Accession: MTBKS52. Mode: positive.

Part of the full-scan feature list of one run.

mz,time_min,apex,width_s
153.129,6.60,3.0e0,5
113.965,6.61,3.8e1,3
139.985,6.61,1.5e1,4
142.965,6.61,7.8e0,5
111.523,6.63,2.2e1,5
102.023,6.67,2.3e1,6
117.933,6.67,6.1e0,5
201.011,6.71,2.5e1,4
112.516,6.71,1.0e1,3
131.978,6.71,7.1e0,4
125.979,6.71,5.2e0,5
158.009,6.72,3.4e1,8
303.896,6.74,1.8e1,5
111.979,6.74,1.2e1,6
114.017,6.75,4.5e0,5
111.534,6.76,1.4e1,5
110.524,6.76,9.1e0,5
184.988,6.76,4.0e1,3
140.985,6.76,1.5e1,4
141.966,6.77,5.3e1,5
128.959,6.77,3.5e1,7
201.033,6.79,1.3e1,5
102.011,6.79,9.5e0,8
112.018,6.80,7.5e1,29
112.526,6.80,1.4e1,5
141.000,6.80,1.2e1,5
112.953,6.82,4.4e0,4
187.953,6.84,1.1e1,7
101.519,6.84,4.1e0,4
159.962,6.85,2.5e1,4
101.041,6.86,8.1e0,2
170.986,6.86,3.0e0,4
113.967,6.87,5.0e1,8
100.508,6.87,2.7e1,12
111.520,6.87,2.2e1,9
139.986,6.87,1.3e1,5
112.963,6.87,9.1e0,4
301.121,6.89,4.1e0,6
113.020,6.90,1.8e1,8
131.962,6.91,5.2e0,5
